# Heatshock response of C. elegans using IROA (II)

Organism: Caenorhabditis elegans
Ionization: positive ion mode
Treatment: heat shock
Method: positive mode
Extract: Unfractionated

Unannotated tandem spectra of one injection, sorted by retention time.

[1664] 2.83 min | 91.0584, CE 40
59.060 / 43; 59.064 / 22; 60.068 / 177; 61.075 / 75; 72.080 / 29; 73.083 / 255;
74.087 / 1000

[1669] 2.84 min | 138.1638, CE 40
73.083 / 24; 74.087 / 80; 90.110 / 241; 91.113 / 1000

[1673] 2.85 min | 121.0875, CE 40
73.075 / 146; 74.060 / 91; 74.079 / 572; 75.091 / 88; 76.094 / 163; 84.960 / 1000;
102.970 / 73; 119.072 / 61; 119.090 / 64; 121.087 / 213

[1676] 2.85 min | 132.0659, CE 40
69.070 / 77; 70.073 / 20; 86.096 / 1000; 87.100 / 258

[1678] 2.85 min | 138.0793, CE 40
73.083 / 22; 74.087 / 84; 90.110 / 236; 91.113 / 1000

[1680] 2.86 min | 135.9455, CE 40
73.083 / 76; 74.953 / 25; 87.100 / 25; 88.103 / 63; 89.106 / 166; 90.110 / 1000;
91.113 / 186; 118.943 / 25

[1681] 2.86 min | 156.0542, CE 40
110.035 / 49; 111.038 / 191; 112.042 / 96; 113.045 / 506; 114.048 / 1000; 132.059 / 74;
140.027 / 124; 141.031 / 189; 154.044 / 310; 156.051 / 161

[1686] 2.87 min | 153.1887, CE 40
76.094 / 90; 84.081 / 28; 88.058 / 26; 89.098 / 40; 110.035 / 1000; 111.038 / 226;
128.045 / 43; 135.945 / 28; 136.014 / 238; 137.018 / 71

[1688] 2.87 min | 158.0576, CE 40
56.943 / 53; 72.937 / 237; 88.932 / 39; 90.948 / 37; 113.045 / 115; 113.964 / 193;
114.048 / 537; 130.967 / 39; 141.031 / 132; 158.058 / 1000

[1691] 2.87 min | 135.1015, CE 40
74.953 / 99; 86.096 / 137; 87.082 / 90; 87.100 / 644; 88.103 / 246; 89.107 / 486;
90.110 / 1000; 90.948 / 74; 91.113 / 185; 118.943 / 122

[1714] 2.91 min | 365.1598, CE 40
70.065 / 44; 193.071 / 291; 194.074 / 1000

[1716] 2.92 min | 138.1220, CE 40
74.087 / 84; 74.953 / 53; 84.960 / 22; 90.110 / 242; 90.948 / 35; 91.113 / 1000;
93.064 / 20; 118.943 / 64; 121.039 / 30

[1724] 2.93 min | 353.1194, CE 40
188.054 / 1000; 189.058 / 316; 190.061 / 26

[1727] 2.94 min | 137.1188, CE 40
56.943 / 36; 74.087 / 81; 74.953 / 95; 84.960 / 39; 89.107 / 41; 90.110 / 279;
90.948 / 68; 91.113 / 1000; 118.943 / 110; 121.040 / 32

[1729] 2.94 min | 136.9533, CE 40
56.943 / 35; 72.937 / 39; 74.087 / 80; 74.953 / 101; 89.107 / 38; 90.110 / 280;
90.948 / 83; 91.113 / 1000; 93.065 / 31; 118.943 / 116

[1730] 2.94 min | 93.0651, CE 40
56.965 / 131; 60.068 / 196; 72.937 / 368; 73.047 / 87; 74.087 / 1000; 75.091 / 295;
76.094 / 798; 90.948 / 87; 91.113 / 884; 93.065 / 359

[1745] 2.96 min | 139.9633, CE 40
72.937 / 31; 74.087 / 23; 91.113 / 1000; 113.964 / 26; 121.040 / 29; 138.122 / 22

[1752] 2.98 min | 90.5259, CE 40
56.965 / 367; 60.068 / 116; 60.958 / 41; 61.075 / 43; 70.013 / 49; 72.081 / 305;
72.937 / 584; 73.047 / 137; 73.083 / 239; 74.087 / 1000

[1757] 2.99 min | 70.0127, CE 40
53.003 / 403; 56.965 / 786; 67.510 / 1000; 68.050 / 916

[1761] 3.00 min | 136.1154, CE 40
88.103 / 43; 89.106 / 124; 90.110 / 966; 91.113 / 1000

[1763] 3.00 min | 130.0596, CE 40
86.096 / 1000; 130.059 / 21

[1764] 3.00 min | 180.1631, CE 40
75.054 / 112; 76.094 / 122; 118.124 / 100; 119.108 / 355; 119.127 / 298; 120.103 / 127;
120.111 / 1000; 162.133 / 123; 163.137 / 245; 180.163 / 234

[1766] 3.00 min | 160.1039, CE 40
56.943 / 219; 72.937 / 1000; 84.960 / 153; 88.932 / 161; 89.940 / 124; 90.948 / 209;
113.964 / 741; 114.956 / 114; 118.943 / 115; 130.966 / 143

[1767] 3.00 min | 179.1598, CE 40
76.094 / 129; 118.105 / 141; 118.124 / 138; 119.108 / 446; 119.127 / 318; 120.103 / 135;
120.111 / 1000; 162.133 / 144; 163.137 / 289; 179.160 / 132

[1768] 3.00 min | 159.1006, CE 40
56.943 / 217; 72.937 / 1000; 88.932 / 166; 89.940 / 133; 90.948 / 228; 113.964 / 744;
118.943 / 104; 130.966 / 167; 131.974 / 109; 141.959 / 89

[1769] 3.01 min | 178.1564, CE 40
76.094 / 135; 118.105 / 347; 118.124 / 268; 118.943 / 114; 119.108 / 869; 119.127 / 309;
120.103 / 149; 120.111 / 1000; 162.133 / 276; 163.137 / 272

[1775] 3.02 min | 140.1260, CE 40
91.113 / 1000; 138.122 / 21

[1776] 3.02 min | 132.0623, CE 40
86.096 / 1000; 87.100 / 257

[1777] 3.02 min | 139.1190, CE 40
90.110 / 121; 91.113 / 1000

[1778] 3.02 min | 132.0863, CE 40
86.096 / 1000; 87.100 / 254

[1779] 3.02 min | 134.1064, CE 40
86.096 / 1000; 87.100 / 551; 88.103 / 99; 89.106 / 67; 90.110 / 36

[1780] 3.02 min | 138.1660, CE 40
90.110 / 233; 91.113 / 1000

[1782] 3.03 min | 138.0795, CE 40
90.110 / 238; 91.113 / 1000

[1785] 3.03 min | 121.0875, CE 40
73.075 / 133; 74.060 / 65; 74.079 / 495; 75.091 / 71; 76.094 / 127; 84.960 / 1000;
102.970 / 78; 119.072 / 52; 119.090 / 44; 121.088 / 183

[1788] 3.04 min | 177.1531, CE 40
90.948 / 116; 117.101 / 132; 117.121 / 179; 118.105 / 567; 118.124 / 314; 118.943 / 184;
119.108 / 1000; 120.111 / 166; 161.130 / 206; 162.133 / 342

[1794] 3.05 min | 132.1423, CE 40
86.096 / 1000; 87.100 / 265

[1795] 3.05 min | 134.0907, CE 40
86.096 / 1000; 87.100 / 530; 88.103 / 91; 89.106 / 53; 90.110 / 22; 132.102 / 21

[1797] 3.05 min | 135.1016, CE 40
74.953 / 29; 86.097 / 146; 87.100 / 718; 88.103 / 232; 89.107 / 390; 90.110 / 1000;
91.113 / 102; 118.943 / 29

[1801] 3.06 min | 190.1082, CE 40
98.078 / 84; 126.073 / 122; 127.076 / 279; 129.064 / 181; 130.068 / 507; 143.099 / 417;
144.103 / 1000; 155.071 / 86; 156.074 / 168; 174.085 / 179

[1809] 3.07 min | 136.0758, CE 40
88.103 / 39; 89.106 / 118; 90.110 / 1000; 91.113 / 755

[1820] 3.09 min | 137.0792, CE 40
89.106 / 28; 90.110 / 293; 91.113 / 1000

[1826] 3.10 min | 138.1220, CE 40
90.110 / 240; 91.113 / 1000; 138.122 / 26

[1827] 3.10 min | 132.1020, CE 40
86.096 / 1000; 87.100 / 255; 132.102 / 22

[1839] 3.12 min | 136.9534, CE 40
74.953 / 22; 89.107 / 32; 90.110 / 276; 91.054 / 66; 91.113 / 1000; 92.058 / 22;
119.049 / 43; 120.053 / 22

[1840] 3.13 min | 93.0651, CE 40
56.965 / 42; 72.937 / 198; 73.047 / 40; 74.087 / 220; 75.091 / 163; 76.094 / 557;
90.948 / 28; 91.054 / 149; 91.113 / 1000; 93.065 / 133

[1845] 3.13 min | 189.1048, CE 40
126.073 / 170; 127.076 / 260; 129.064 / 275; 130.068 / 499; 142.096 / 119; 143.099 / 621;
144.103 / 1000; 156.074 / 176; 173.081 / 118; 174.085 / 183

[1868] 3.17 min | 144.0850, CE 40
72.081 / 455; 73.084 / 60; 84.960 / 818; 97.074 / 328; 98.078 / 1000; 116.972 / 43;
126.073 / 202; 126.092 / 46; 127.076 / 475; 144.085 / 370

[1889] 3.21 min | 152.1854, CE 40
55.935 / 76; 75.091 / 212; 76.094 / 1000; 88.058 / 118; 89.098 / 120; 90.948 / 83;
118.132 / 82; 119.136 / 201; 135.946 / 196; 136.162 / 113

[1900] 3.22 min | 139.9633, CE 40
56.943 / 49; 72.937 / 98; 74.096 / 34; 84.960 / 66; 91.113 / 1000; 99.003 / 27;
113.019 / 28; 113.964 / 63; 116.972 / 34; 121.040 / 91

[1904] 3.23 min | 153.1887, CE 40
55.935 / 109; 75.091 / 184; 76.094 / 1000; 88.058 / 119; 89.098 / 121; 90.948 / 161;
118.943 / 132; 119.136 / 192; 135.945 / 236; 136.162 / 108

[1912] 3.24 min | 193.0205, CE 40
84.960 / 23; 98.078 / 147; 101.069 / 39; 116.968 / 42; 127.076 / 332; 130.068 / 508;
135.044 / 37; 144.103 / 1000; 156.074 / 184; 174.085 / 160

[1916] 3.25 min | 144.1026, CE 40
56.943 / 32; 72.081 / 134; 72.937 / 56; 84.960 / 1000; 97.074 / 52; 98.078 / 126;
102.970 / 55; 116.972 / 54; 127.076 / 92; 144.102 / 121

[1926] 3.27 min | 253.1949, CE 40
60.072 / 20; 61.075 / 94; 89.097 / 52; 116.045 / 48; 117.048 / 132; 135.130 / 44;
205.127 / 25; 206.130 / 43; 251.188 / 139; 253.195 / 1000

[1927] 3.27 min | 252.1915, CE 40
60.072 / 34; 61.075 / 122; 89.097 / 76; 116.045 / 49; 117.048 / 148; 135.130 / 62;
205.127 / 36; 206.130 / 55; 250.185 / 89; 252.191 / 1000

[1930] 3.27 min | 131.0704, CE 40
69.070 / 41; 70.065 / 23; 71.049 / 35; 72.937 / 65; 84.960 / 33; 86.096 / 1000;
87.100 / 49; 113.060 / 23; 113.964 / 41; 129.075 / 31

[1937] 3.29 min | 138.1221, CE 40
56.943 / 47; 72.937 / 43; 74.953 / 121; 84.960 / 64; 90.110 / 241; 90.948 / 94;
91.113 / 1000; 118.943 / 141; 121.040 / 81; 138.122 / 31

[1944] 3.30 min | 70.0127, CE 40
53.003 / 565; 56.965 / 1000; 67.510 / 695; 68.050 / 726

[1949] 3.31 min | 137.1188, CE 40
56.943 / 53; 72.937 / 49; 74.953 / 130; 84.960 / 60; 88.932 / 46; 90.110 / 273;
90.948 / 115; 91.113 / 1000; 118.943 / 165; 121.040 / 60

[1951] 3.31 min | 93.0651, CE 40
56.965 / 143; 72.937 / 375; 74.087 / 237; 75.026 / 66; 75.091 / 299; 76.094 / 1000;
90.948 / 141; 91.058 / 82; 91.113 / 324; 93.065 / 298

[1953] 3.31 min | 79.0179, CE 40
53.003 / 79; 56.965 / 1000; 58.505 / 446; 59.060 / 45; 61.011 / 46; 61.075 / 41;
63.998 / 137; 67.510 / 824; 76.515 / 310; 79.021 / 220

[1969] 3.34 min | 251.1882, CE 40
60.072 / 70; 61.075 / 154; 88.094 / 51; 89.097 / 76; 134.127 / 47; 135.130 / 90;
205.127 / 73; 206.130 / 69; 249.181 / 57; 251.188 / 1000

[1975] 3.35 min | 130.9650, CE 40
69.070 / 31; 70.065 / 25; 72.937 / 85; 84.044 / 31; 84.960 / 48; 85.066 / 25;
86.096 / 1000; 113.964 / 53; 129.056 / 32; 129.075 / 230

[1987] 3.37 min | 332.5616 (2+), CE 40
93.047 / 113; 97.028 / 208; 98.984 / 124; 123.055 / 1000; 124.059 / 293; 135.067 / 106;
136.062 / 972; 137.065 / 284; 181.054 / 105; 182.058 / 136

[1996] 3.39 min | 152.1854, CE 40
75.091 / 233; 76.094 / 1000; 88.058 / 98; 89.098 / 96; 90.948 / 85; 112.112 / 105;
118.132 / 90; 119.136 / 214; 135.945 / 202; 136.162 / 125

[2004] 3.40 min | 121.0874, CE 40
73.075 / 70; 74.060 / 51; 74.079 / 265; 75.091 / 45; 76.094 / 71; 84.960 / 1000;
86.993 / 37; 102.970 / 50; 119.090 / 100; 121.087 / 89

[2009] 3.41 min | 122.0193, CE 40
73.075 / 40; 74.060 / 37; 74.079 / 267; 75.091 / 65; 76.094 / 238; 80.050 / 46;
84.960 / 1000; 86.993 / 67; 102.970 / 66; 122.019 / 250

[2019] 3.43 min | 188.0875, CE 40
72.937 / 119; 84.960 / 199; 88.022 / 105; 116.952 / 151; 118.968 / 126; 129.064 / 97;
143.099 / 264; 158.086 / 295; 159.089 / 1000; 188.087 / 359

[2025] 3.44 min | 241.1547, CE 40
58.065 / 64; 84.081 / 39; 85.084 / 8; 98.096 / 8; 128.107 / 38; 129.110 / 15;
144.102 / 11; 196.097 / 39; 197.100 / 20; 241.154 / 1000

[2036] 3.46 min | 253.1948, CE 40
60.072 / 19; 61.075 / 88; 88.094 / 13; 89.097 / 51; 134.127 / 21; 135.130 / 45;
205.127 / 27; 206.130 / 44; 251.188 / 135; 253.195 / 1000

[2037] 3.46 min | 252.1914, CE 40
60.072 / 27; 61.075 / 104; 88.094 / 24; 89.097 / 70; 134.127 / 27; 135.130 / 58;
205.127 / 32; 206.130 / 63; 250.185 / 77; 252.191 / 1000

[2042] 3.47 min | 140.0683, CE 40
56.943 / 387; 72.937 / 642; 84.960 / 223; 90.948 / 125; 91.113 / 1000; 113.019 / 108;
113.964 / 509; 116.972 / 119; 121.040 / 314; 140.068 / 122

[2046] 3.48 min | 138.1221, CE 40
56.943 / 84; 72.937 / 60; 74.953 / 188; 84.960 / 112; 88.932 / 66; 90.110 / 234;
90.948 / 152; 91.113 / 1000; 118.943 / 223; 121.040 / 166

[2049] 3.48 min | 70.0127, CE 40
53.003 / 446; 56.965 / 1000; 58.505 / 493; 67.510 / 866; 68.049 / 633

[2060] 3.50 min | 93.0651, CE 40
56.965 / 162; 72.937 / 331; 73.047 / 71; 74.087 / 158; 75.091 / 268; 76.094 / 1000;
90.948 / 113; 91.059 / 80; 91.113 / 199; 93.065 / 269

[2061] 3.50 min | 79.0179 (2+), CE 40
53.003 / 61; 56.965 / 1000; 58.505 / 485; 61.011 / 29; 63.998 / 103; 67.510 / 794;
76.515 / 284; 79.018 / 28; 79.021 / 153; 88.533 / 51

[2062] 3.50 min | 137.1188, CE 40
56.943 / 99; 72.937 / 101; 74.953 / 231; 84.960 / 118; 88.932 / 78; 90.110 / 312;
90.948 / 236; 91.113 / 1000; 118.943 / 326; 121.040 / 115

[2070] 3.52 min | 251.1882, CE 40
60.072 / 71; 61.075 / 152; 88.094 / 46; 89.097 / 93; 134.127 / 67; 135.130 / 76;
205.127 / 76; 206.130 / 69; 249.181 / 68; 251.188 / 1000

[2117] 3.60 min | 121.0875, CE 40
73.075 / 81; 74.060 / 79; 74.079 / 356; 75.091 / 50; 76.094 / 74; 84.960 / 1000;
102.970 / 66; 119.072 / 49; 119.090 / 141; 121.087 / 122

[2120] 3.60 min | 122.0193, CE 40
73.075 / 58; 74.079 / 351; 75.091 / 61; 76.094 / 279; 79.018 / 145; 84.960 / 1000;
86.993 / 59; 88.023 / 57; 102.970 / 62; 122.019 / 441

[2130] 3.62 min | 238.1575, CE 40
72.063 / 247; 74.079 / 376; 88.094 / 294; 89.098 / 1000; 102.082 / 294; 103.086 / 602;
104.089 / 237; 105.093 / 326; 114.110 / 259; 135.945 / 186

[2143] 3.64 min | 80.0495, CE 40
53.003 / 71; 56.965 / 1000; 60.958 / 30; 61.011 / 23; 63.998 / 58; 80.049 / 366

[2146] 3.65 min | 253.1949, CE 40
60.072 / 19; 61.075 / 84; 88.094 / 14; 89.097 / 55; 134.127 / 15; 135.130 / 42;
205.127 / 27; 206.130 / 44; 251.188 / 125; 253.195 / 1000

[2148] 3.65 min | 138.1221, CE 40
56.942 / 67; 72.937 / 56; 74.953 / 154; 84.960 / 72; 88.932 / 52; 90.110 / 232;
90.948 / 155; 91.113 / 1000; 118.943 / 187; 121.040 / 247

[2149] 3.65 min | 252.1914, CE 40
60.072 / 31; 61.075 / 119; 88.094 / 24; 89.097 / 78; 134.127 / 31; 135.130 / 59;
205.127 / 32; 206.130 / 49; 250.184 / 83; 252.191 / 1000

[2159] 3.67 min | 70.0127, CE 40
53.003 / 182; 56.965 / 864; 58.505 / 297; 67.510 / 1000; 68.050 / 369

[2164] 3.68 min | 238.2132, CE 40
76.094 / 57; 88.094 / 162; 89.098 / 619; 102.082 / 227; 103.086 / 1000; 104.089 / 587;
105.092 / 859; 118.105 / 116; 135.945 / 68; 238.213 / 71

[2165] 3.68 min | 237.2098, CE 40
88.094 / 250; 89.098 / 725; 101.079 / 73; 102.082 / 309; 103.086 / 1000; 104.089 / 466;
105.092 / 534; 118.105 / 89; 135.945 / 85; 237.209 / 61

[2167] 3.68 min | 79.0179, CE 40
53.003 / 62; 56.965 / 1000; 58.505 / 334; 63.998 / 55; 67.510 / 737; 76.515 / 296;
79.018 / 35; 79.022 / 88

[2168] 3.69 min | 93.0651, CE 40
56.965 / 215; 71.029 / 287; 72.937 / 187; 74.087 / 129; 75.091 / 319; 76.094 / 1000;
84.960 / 96; 90.948 / 88; 91.113 / 164; 93.065 / 260

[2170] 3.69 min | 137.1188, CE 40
72.937 / 62; 73.065 / 48; 74.953 / 114; 84.960 / 56; 88.932 / 62; 90.110 / 267;
90.948 / 148; 91.113 / 1000; 118.943 / 178; 121.040 / 173

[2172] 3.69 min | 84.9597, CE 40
53.003 / 116; 53.997 / 70; 56.965 / 450; 63.980 / 72; 71.952 / 891; 84.960 / 1000

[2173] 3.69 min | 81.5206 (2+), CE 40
53.003 / 808; 55.055 / 411; 56.965 / 662; 59.521 / 355; 67.510 / 519; 71.029 / 919;
79.054 / 227; 83.049 / 280; 83.060 / 1000; 84.081 / 209

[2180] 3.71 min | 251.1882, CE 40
60.072 / 57; 61.075 / 160; 88.094 / 45; 89.097 / 76; 134.127 / 54; 135.130 / 73;
205.127 / 77; 206.131 / 59; 249.181 / 58; 251.188 / 1000

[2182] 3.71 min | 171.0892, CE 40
113.045 / 41; 114.048 / 207; 128.083 / 39; 132.059 / 71; 140.047 / 49; 153.059 / 53;
154.063 / 311; 155.066 / 868; 158.057 / 28; 171.089 / 1000

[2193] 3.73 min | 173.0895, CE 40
59.052 / 24; 113.045 / 24; 114.048 / 249; 128.083 / 50; 132.059 / 80; 140.047 / 59;
154.063 / 198; 155.066 / 1000; 158.058 / 30; 171.089 / 528

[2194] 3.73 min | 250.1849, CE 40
60.072 / 160; 61.075 / 222; 88.094 / 93; 89.098 / 96; 134.127 / 105; 135.131 / 76;
204.124 / 85; 205.127 / 145; 248.178 / 191; 250.185 / 1000

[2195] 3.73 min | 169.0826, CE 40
111.038 / 65; 113.045 / 104; 114.048 / 60; 131.056 / 49; 150.049 / 345; 151.053 / 130;
153.059 / 243; 154.063 / 700; 167.076 / 1000; 169.082 / 158

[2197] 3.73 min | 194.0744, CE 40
58.065 / 124; 75.091 / 125; 76.094 / 1000; 90.074 / 171; 116.968 / 542; 118.944 / 54;
135.044 / 353; 135.946 / 107; 141.970 / 113; 194.074 / 630

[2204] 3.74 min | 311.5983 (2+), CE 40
76.039 / 162; 84.044 / 1000; 85.048 / 239; 86.051 / 156; 87.054 / 348; 88.058 / 737;
130.050 / 420; 135.067 / 262; 177.033 / 182; 231.043 / 177

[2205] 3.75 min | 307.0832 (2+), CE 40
76.039 / 120; 84.044 / 1000; 85.048 / 204; 130.050 / 388; 131.045 / 92; 131.053 / 82;
177.033 / 199; 179.049 / 119; 231.043 / 176; 235.021 / 78

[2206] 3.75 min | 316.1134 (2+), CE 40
78.046 / 155; 86.051 / 125; 87.055 / 422; 88.058 / 1000; 134.064 / 178; 135.067 / 368;
181.046 / 92; 182.049 / 182; 184.065 / 120; 239.070 / 138

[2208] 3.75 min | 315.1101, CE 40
78.028 / 147; 78.046 / 137; 86.051 / 164; 87.054 / 437; 88.058 / 1000; 134.063 / 175;
135.067 / 279; 182.049 / 120; 238.067 / 94; 239.070 / 106

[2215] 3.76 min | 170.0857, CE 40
113.045 / 107; 114.048 / 264; 132.059 / 101; 140.047 / 57; 151.053 / 48; 153.059 / 134;
154.063 / 751; 155.066 / 1000; 168.079 / 91; 170.086 / 438

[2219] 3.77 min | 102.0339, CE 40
56.965 / 38; 58.029 / 32; 60.045 / 30; 79.018 / 26; 84.960 / 51; 100.076 / 1000

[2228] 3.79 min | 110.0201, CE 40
56.965 / 121; 70.013 / 104; 77.999 / 133; 79.018 / 382; 87.004 / 1000; 88.004 / 186;
88.023 / 160; 96.009 / 87; 97.010 / 93; 108.120 / 115

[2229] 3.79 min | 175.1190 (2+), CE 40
60.056 / 788; 70.065 / 1000; 72.081 / 332; 76.094 / 398; 88.022 / 342; 116.071 / 689;
128.951 / 520; 130.032 / 243; 130.097 / 255; 175.119 / 615

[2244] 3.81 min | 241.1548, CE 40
58.065 / 67; 70.065 / 10; 84.081 / 47; 85.084 / 9; 98.096 / 9; 128.107 / 40;
129.110 / 13; 196.097 / 44; 197.100 / 20; 241.154 / 1000

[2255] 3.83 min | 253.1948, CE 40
61.075 / 96; 74.079 / 38; 89.097 / 49; 120.103 / 25; 121.087 / 24; 135.130 / 48;
165.105 / 26; 206.130 / 49; 251.188 / 131; 253.195 / 1000

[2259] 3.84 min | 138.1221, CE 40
56.965 / 47; 74.087 / 28; 90.110 / 237; 91.032 / 29; 91.113 / 1000; 116.972 / 33;
121.040 / 778; 122.043 / 33; 136.062 / 46; 138.121 / 22

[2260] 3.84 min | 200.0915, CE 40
58.056 / 48; 59.060 / 328; 63.018 / 89; 72.937 / 86; 91.032 / 227; 113.964 / 68;
140.075 / 267; 141.078 / 1000; 141.958 / 89; 155.975 / 53

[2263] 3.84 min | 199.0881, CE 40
58.056 / 57; 59.060 / 312; 63.018 / 78; 72.937 / 53; 91.032 / 214; 110.071 / 38;
113.964 / 36; 140.075 / 302; 141.078 / 1000; 141.958 / 57

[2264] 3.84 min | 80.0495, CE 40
53.003 / 184; 56.965 / 1000; 60.958 / 24; 63.998 / 52; 68.012 / 35; 80.049 / 469

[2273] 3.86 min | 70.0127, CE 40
53.003 / 269; 56.965 / 975; 58.505 / 557; 59.521 / 716; 67.510 / 1000; 68.050 / 605

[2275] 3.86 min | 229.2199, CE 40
63.091 / 82; 88.038 / 69; 89.042 / 1000; 151.125 / 22; 166.089 / 43

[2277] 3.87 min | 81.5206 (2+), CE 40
53.003 / 501; 55.055 / 143; 56.965 / 393; 58.505 / 159; 59.521 / 267; 67.510 / 260;
71.029 / 1000; 71.530 / 154; 83.060 / 240; 84.081 / 248

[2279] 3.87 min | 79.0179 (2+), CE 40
53.003 / 249; 56.965 / 1000; 58.505 / 330; 63.998 / 53; 67.510 / 777; 76.515 / 357;
79.017 / 40; 79.022 / 59; 88.533 / 56; 97.539 / 50

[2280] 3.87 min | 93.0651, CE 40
56.965 / 103; 60.958 / 55; 62.024 / 106; 71.029 / 1000; 74.087 / 83; 75.091 / 67;
76.094 / 253; 80.034 / 160; 91.113 / 116; 93.065 / 103

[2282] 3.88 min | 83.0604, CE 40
50.295 / 342; 51.652 / 386; 53.003 / 786; 57.010 / 394; 60.630 / 452; 71.029 / 1000
